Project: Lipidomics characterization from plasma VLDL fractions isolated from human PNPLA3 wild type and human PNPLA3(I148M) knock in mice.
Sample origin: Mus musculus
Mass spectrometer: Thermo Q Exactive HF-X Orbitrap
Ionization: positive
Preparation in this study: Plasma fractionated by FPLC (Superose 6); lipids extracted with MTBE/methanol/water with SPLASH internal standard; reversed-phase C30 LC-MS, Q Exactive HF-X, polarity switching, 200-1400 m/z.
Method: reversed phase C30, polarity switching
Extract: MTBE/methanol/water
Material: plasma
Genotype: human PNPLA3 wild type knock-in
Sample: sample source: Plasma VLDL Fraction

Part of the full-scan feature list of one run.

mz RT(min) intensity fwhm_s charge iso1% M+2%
376.3183 14.49 2.5e5 5 - - -
384.3256 14.51 9.7e5 20 - - -
1160.0189 14.51 7.4e5 17 - - -
251.4582 14.51 6.7e5 22 - - -
1003.9076 14.51 5.8e5 17 - - -
1080.9475 14.51 5.1e5 13 - - -
251.7092 14.51 4.4e5 21 - - -
205.0746 14.51 3.1e5 17 - - -
317.1567 14.51 2.7e5 105 - - -
601.4721 14.51 2.6e5 50 - - -
1048.9747 14.52 1.1e6 18 - - -
1009.9581 14.52 5.7e5 16 - - -
967.9210 14.52 4.9e5 14 - - -
231.1449 14.52 3.5e5 20 - - -
1079.9445 14.52 3.4e5 11 - - -
1025.8969 14.52 2.8e5 11 - - -
565.5353 14.52 2.7e5 74 - - -
228.2321 14.52 2.5e5 14 - - -
832.5824 14.53 9.9e5 10 1 47 -
246.2218 14.53 9.7e5 17 - - -
1086.9621 14.53 5.7e5 17 - - -
251.7170 14.53 3.8e5 20 - - -
240.9713 14.53 3.5e5 17 - - -
202.6458 14.53 3.4e5 9 - - -
202.6509 14.53 3.3e5 9 - - -
232.1120 14.53 3.1e5 15 - - -
235.1300 14.53 2.6e5 8 - - -
202.1436 14.53 2.5e5 37 - - -
425.3662 14.53 2.3e5 39 - - -
302.2333 14.53 2.3e5 7 - - -
1112.9680 14.55 5.3e5 21 - - -
1139.0474 14.55 4.7e5 16 - - -
1057.9678 14.55 4.5e5 10 - - -
1065.9291 14.55 3.5e5 10 1 72 -
790.5883 14.55 3.0e5 17 - - -
679.6351 14.55 3.0e5 137 - - -
590.5720 14.55 2.9e5 49 - - -
667.6624 14.55 2.6e5 18 - - -
1049.9754 14.56 7.1e5 18 - - -
1021.9601 14.56 7.0e5 18 - - -
246.4651 14.56 6.0e5 19 - - -
1024.9756 14.56 4.1e5 16 - - -
385.3292 14.56 3.2e5 20 - - -
1014.9165 14.56 2.8e5 6 - - -
718.5379 14.56 2.6e5 10 - - -
339.3449 14.56 2.6e5 20 - - -
240.9784 14.58 3.0e5 10 - - -
254.1244 14.58 2.5e5 51 - - -
678.5074 14.59 4.0e5 61 - - -
837.6226 14.59 3.7e5 6 - - -
1077.0023 14.59 3.5e5 11 - - -
811.6503 14.59 3.5e5 6 - - -
755.6200 14.59 3.4e5 9 - - -
295.2123 14.59 2.4e5 4 - - -
1047.9751 14.61 7.6e5 18 - - -
1022.9604 14.61 7.2e5 18 - - -
1056.9592 14.61 4.2e5 18 - - -
625.5767 14.61 3.7e5 46 - - -
241.2225 14.61 3.1e5 13 - - -
241.2284 14.61 3.0e5 14 - - -
574.5407 14.61 2.7e5 50 - - -
714.6584 14.61 2.7e5 97 - - -
212.1493 14.62 3.6e5 234 - - -
785.6866 14.62 3.4e5 9 - - -
243.1090 14.62 3.1e5 125 - - -
513.4195 14.62 3.1e5 38 - - -
283.2630 14.62 2.7e5 30 - - -
246.7171 14.62 2.5e5 17 - - -
1084.9601 14.62 2.3e5 5 - - -
640.5865 14.62 2.2e5 4 - - -
480.4595 14.64 2.6e5 20 - - -
540.5168 14.64 2.4e5 14 - - -
1023.9701 14.65 7.1e5 18 - - -
519.4891 14.65 3.1e5 36 - - -
201.1597 14.65 2.6e5 7 - - -
239.0800 14.65 2.4e5 12 - - -
703.5403 14.67 3.4e5 54 - - -
350.2982 14.67 2.6e5 52 - - -
311.1826 14.67 2.2e5 59 - - -
730.6834 14.68 3.4e5 51 - - -
265.0034 14.68 3.2e5 98 - - -
421.3520 14.68 2.6e5 141 - - -
659.5138 14.70 3.9e5 201 - - -
437.3607 14.70 2.6e5 39 - - -
237.1338 14.70 2.3e5 34 - - -
360.1803 14.71 3.0e5 172 - - -
230.2478 14.71 2.9e5 166 - - -
252.1445 14.71 2.8e5 36 - - -
345.1883 14.71 2.7e5 34 - - -
588.5564 14.71 2.6e5 51 - - -
565.4806 14.71 2.2e5 18 - - -
789.6113 14.72 8.8e5 12 - - -
212.1586 14.74 2.7e5 88 - - -
203.1390 14.74 2.6e5 56 - - -
453.3251 14.74 2.5e5 67 - - -
808.5831 14.75 8.9e5 11 1 44 -
746.6635 14.77 2.2e5 26 - - -
211.1804 14.77 2.2e5 19 - - -
647.5587 14.78 1.2e6 22 1 46 -
768.5542 14.80 1.1e6 8 1 59 -
232.1544 14.80 2.3e5 55 - - -
575.5492 14.80 2.2e5 9 - - -
259.1400 14.83 2.3e5 23 - - -
740.5784 14.83 2.3e5 29 - - -
684.5572 14.84 5.8e5 7 - - -
425.2871 14.84 2.4e5 83 - - -
571.4616 14.86 4.4e5 302 - - -
735.6377 14.87 4.6e5 183 - - -
676.6090 14.87 2.4e5 40 - - -
536.5029 14.89 6.4e5 195 - - -
532.5296 14.89 5.9e5 87 - - -
743.6778 14.90 2.3e5 23 - - -
311.2557 14.96 2.3e5 24 - - -
696.6503 14.97 3.3e5 33 - - -
262.1130 14.97 2.6e5 133 - - -
744.5544 15.02 8.2e5 22 - - -
596.5263 15.05 2.2e5 17 - - -
745.5578 15.06 3.4e5 65 - - -
208.0393 15.08 2.8e5 121 - - -
998.8941 15.09 2.7e5 16 1 60 -
785.2332 15.09 2.5e5 5 - - -
285.1669 15.11 3.4e5 34 - - -
814.6235 15.15 4.7e5 11 - - -
997.8924 15.15 3.4e5 14 - - -
1019.8732 15.15 2.7e5 12 - - -
774.6013 15.17 3.3e5 15 - - -
836.6168 15.17 3.0e5 11 - - -
453.3981 15.17 2.4e5 8 - - -
776.5578 15.21 3.6e5 6 1 58 -
214.1298 15.21 2.7e5 148 - - -
697.6521 15.21 2.5e5 28 - - -
568.5484 15.21 2.5e5 18 - - -
227.1866 15.21 2.5e5 83 - - -
736.6410 15.23 2.4e5 64 - - -
281.1220 15.26 2.3e5 41 - - -
660.5570 15.29 3.5e5 6 - - -
369.2976 15.32 2.5e5 41 - - -
621.5951 15.32 2.3e5 36 - - -
355.2815 15.35 8.1e5 358 - - -
824.6168 15.38 4.1e5 10 - - -
295.1877 15.38 2.2e5 56 - - -
746.6059 15.39 4.3e5 16 - - -
790.5888 15.40 3.3e5 57 - - -
1220.3466 15.42 2.3e5 6 1 114 101
778.5757 15.51 3.3e5 7 - - -
488.5039 15.51 3.0e5 73 - - -
339.1389 15.51 2.7e5 81 - - -
490.4817 15.51 2.3e5 7 - - -
207.0854 15.51 2.3e5 19 - - -
946.3179 15.53 2.3e5 4 - - -
763.6689 15.53 2.2e5 31 - - -
718.5377 15.54 3.3e5 27 - - -
428.3886 15.56 2.6e5 75 - - -
746.6629 15.56 2.4e5 13 - - -
252.1809 15.57 2.2e5 47 - - -
801.4947 15.58 2.2e5 18 - - -
800.6173 15.61 8.5e5 12 1 49 -
596.5989 15.64 2.7e5 67 - - -
642.6014 15.66 7.7e5 37 - - -
644.6141 15.66 2.3e5 29 - - -
1099.9706 15.66 2.3e5 11 - - -
610.5414 15.67 4.3e5 7 - - -
706.5940 15.67 2.2e5 26 - - -
664.5836 15.69 1.1e6 38 - - -
659.6295 15.69 4.8e5 35 - - -
521.4545 15.69 3.3e5 72 - - -
337.2734 15.69 3.1e5 5 - - -
339.2893 15.69 2.9e5 4 - - -
601.5193 15.69 2.8e5 4 - - -
982.8630 15.69 2.4e5 16 - - -
621.6293 15.70 8.0e5 33 - - -
641.5122 15.70 7.6e5 7 1 41 -
701.6507 15.70 3.8e5 32 - - -
796.6222 15.70 2.9e5 10 - - -
1004.8451 15.70 2.8e5 11 - - -
354.3365 15.70 2.5e5 83 - - -
201.1597 15.70 2.3e5 19 - - -
761.6724 15.70 2.3e5 21 - - -
623.4997 15.70 2.2e5 12 - - -
991.9379 15.72 5.9e5 13 1 68 -
202.1437 15.72 2.3e5 82 - - -
674.5695 15.73 2.2e5 11 - - -
288.9218 15.75 2.4e5 81 - - -
658.6251 15.76 1.2e6 39 - - -
339.1774 15.76 2.8e5 50 - - -
751.6322 15.76 2.5e5 9 - - -
244.1655 15.76 2.3e5 96 - - -
729.6613 15.78 1.0e6 48 1 45 -
785.6528 15.78 5.1e5 11 1 43 -
546.5454 15.78 4.3e5 58 - - -
1034.7870 15.78 2.8e5 28 - - -
1047.8676 15.78 2.5e5 11 - - -
469.3931 15.79 2.3e5 51 - - -
622.6332 15.82 3.5e5 35 - - -
204.1173 15.82 2.6e5 60 - - -
643.6108 15.84 6.5e5 31 - - -
632.5821 15.85 5.7e5 43 - - -
1039.7425 15.85 3.2e5 29 - - -
311.1826 15.85 2.7e5 24 - - -
513.4191 15.85 2.4e5 21 - - -
